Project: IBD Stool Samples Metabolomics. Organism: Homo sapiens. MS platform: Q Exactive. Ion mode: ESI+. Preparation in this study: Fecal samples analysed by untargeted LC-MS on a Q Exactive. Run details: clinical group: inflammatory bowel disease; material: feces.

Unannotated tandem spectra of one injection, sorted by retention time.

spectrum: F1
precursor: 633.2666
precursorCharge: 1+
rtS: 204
ions:
  - {moz: 54.030, abundance: 3}
  - {moz: 56.931, abundance: 3}
  - {moz: 62.982, abundance: 4}
  - {moz: 65.035, abundance: 5}
  - {moz: 82.948, abundance: 4}
  - {moz: 83.868, abundance: 4}
  - {moz: 183.114, abundance: 4}
  - {moz: 183.866, abundance: 4}
  - {moz: 206.127, abundance: 6}
  - {moz: 207.135, abundance: 4}
  - {moz: 212.066, abundance: 15}
  - {moz: 212.076, abundance: 4}
  - {moz: 224.065, abundance: 20}
  - {moz: 254.197, abundance: 4}
  - {moz: 343.140, abundance: 82}
  - {moz: 344.143, abundance: 26}
  - {moz: 345.156, abundance: 14}
  - {moz: 387.130, abundance: 100}
  - {moz: 388.133, abundance: 22}
  - {moz: 389.144, abundance: 10}
  - {moz: 468.224, abundance: 6}
  - {moz: 510.198, abundance: 8}
  - {moz: 512.215, abundance: 16}
  - {moz: 536.410, abundance: 5}
  - {moz: 579.069, abundance: 5}

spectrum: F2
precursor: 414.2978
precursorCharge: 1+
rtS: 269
ions:
  - {moz: 68.001, abundance: 7}
  - {moz: 80.948, abundance: 8}
  - {moz: 90.977, abundance: 8}
  - {moz: 91.890, abundance: 19}
  - {moz: 99.044, abundance: 12}
  - {moz: 101.060, abundance: 7}
  - {moz: 111.044, abundance: 10}
  - {moz: 119.086, abundance: 10}
  - {moz: 129.055, abundance: 9}
  - {moz: 137.881, abundance: 6}
  - {moz: 155.071, abundance: 19}
  - {moz: 211.150, abundance: 7}
  - {moz: 330.384, abundance: 8}
  - {moz: 357.278, abundance: 8}
  - {moz: 414.299, abundance: 100}

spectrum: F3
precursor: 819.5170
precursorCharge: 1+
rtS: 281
ions:
  - {moz: 72.035, abundance: 2}
  - {moz: 91.888, abundance: 10}
  - {moz: 91.891, abundance: 4}
  - {moz: 112.869, abundance: 2}
  - {moz: 156.835, abundance: 2}
  - {moz: 190.996, abundance: 2}
  - {moz: 193.811, abundance: 3}
  - {moz: 288.258, abundance: 2}
  - {moz: 306.667, abundance: 3}
  - {moz: 340.815, abundance: 2}
  - {moz: 387.437, abundance: 2}
  - {moz: 429.241, abundance: 100}
  - {moz: 430.244, abundance: 27}
  - {moz: 431.245, abundance: 4}
  - {moz: 474.734, abundance: 3}

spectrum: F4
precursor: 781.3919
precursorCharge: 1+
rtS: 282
ions:
  - {moz: 91.890, abundance: 3}
  - {moz: 96.048, abundance: 2}
  - {moz: 141.884, abundance: 2}
  - {moz: 155.070, abundance: 3}
  - {moz: 163.204, abundance: 2}
  - {moz: 172.146, abundance: 3}
  - {moz: 236.164, abundance: 2}
  - {moz: 277.776, abundance: 2}
  - {moz: 309.258, abundance: 5}
  - {moz: 355.264, abundance: 3}
  - {moz: 373.275, abundance: 6}
  - {moz: 391.116, abundance: 100}
  - {moz: 392.120, abundance: 20}
  - {moz: 413.267, abundance: 22}
  - {moz: 414.270, abundance: 8}
  - {moz: 451.709, abundance: 3}
  - {moz: 453.053, abundance: 2}
  - {moz: 652.034, abundance: 2}
  - {moz: 701.467, abundance: 2}
  - {moz: 742.806, abundance: 3}

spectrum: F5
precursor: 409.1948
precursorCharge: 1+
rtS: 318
ions:
  - {moz: 77.877, abundance: 3}
  - {moz: 80.948, abundance: 8}
  - {moz: 90.977, abundance: 15}
  - {moz: 139.087, abundance: 12}
  - {moz: 140.030, abundance: 3}
  - {moz: 150.086, abundance: 4}
  - {moz: 155.848, abundance: 3}
  - {moz: 156.137, abundance: 3}
  - {moz: 158.964, abundance: 7}
  - {moz: 185.075, abundance: 8}
  - {moz: 221.978, abundance: 4}
  - {moz: 320.918, abundance: 4}
  - {moz: 341.207, abundance: 100}
  - {moz: 342.210, abundance: 26}
  - {moz: 355.263, abundance: 9}

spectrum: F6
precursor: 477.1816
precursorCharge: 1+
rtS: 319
ions:
  - {moz: 76.070, abundance: 4}
  - {moz: 89.060, abundance: 5}
  - {moz: 90.977, abundance: 13}
  - {moz: 91.889, abundance: 5}
  - {moz: 127.133, abundance: 5}
  - {moz: 133.086, abundance: 5}
  - {moz: 203.850, abundance: 5}
  - {moz: 231.097, abundance: 5}
  - {moz: 341.207, abundance: 100}
  - {moz: 342.209, abundance: 12}
  - {moz: 347.026, abundance: 6}

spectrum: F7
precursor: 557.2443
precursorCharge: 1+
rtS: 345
ions:
  - {moz: 90.977, abundance: 71}
  - {moz: 91.890, abundance: 6}
  - {moz: 145.854, abundance: 8}
  - {moz: 223.810, abundance: 9}
  - {moz: 280.013, abundance: 10}
  - {moz: 287.734, abundance: 7}
  - {moz: 315.723, abundance: 7}
  - {moz: 341.207, abundance: 9}
  - {moz: 421.270, abundance: 100}
  - {moz: 422.273, abundance: 33}
  - {moz: 489.258, abundance: 29}
  - {moz: 490.263, abundance: 10}
  - {moz: 526.571, abundance: 8}

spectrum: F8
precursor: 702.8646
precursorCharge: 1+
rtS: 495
ions:
  - {moz: 90.977, abundance: 42}
  - {moz: 91.889, abundance: 4}
  - {moz: 158.964, abundance: 52}
  - {moz: 226.952, abundance: 100}
  - {moz: 227.955, abundance: 5}
  - {moz: 294.939, abundance: 4}
  - {moz: 362.927, abundance: 12}
  - {moz: 430.914, abundance: 3}

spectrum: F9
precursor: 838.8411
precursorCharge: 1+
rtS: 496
ions:
  - {moz: 52.052, abundance: 2}
  - {moz: 90.977, abundance: 32}
  - {moz: 123.907, abundance: 3}
  - {moz: 152.044, abundance: 3}
  - {moz: 157.070, abundance: 3}
  - {moz: 158.964, abundance: 46}
  - {moz: 226.952, abundance: 100}
  - {moz: 248.061, abundance: 3}
  - {moz: 252.784, abundance: 3}
  - {moz: 287.729, abundance: 3}
  - {moz: 294.844, abundance: 3}
  - {moz: 294.940, abundance: 6}
  - {moz: 362.926, abundance: 15}
  - {moz: 370.723, abundance: 3}
  - {moz: 388.421, abundance: 4}
  - {moz: 430.915, abundance: 7}
  - {moz: 434.791, abundance: 3}
  - {moz: 434.824, abundance: 4}
  - {moz: 522.449, abundance: 3}
  - {moz: 620.368, abundance: 4}
  - {moz: 770.746, abundance: 4}
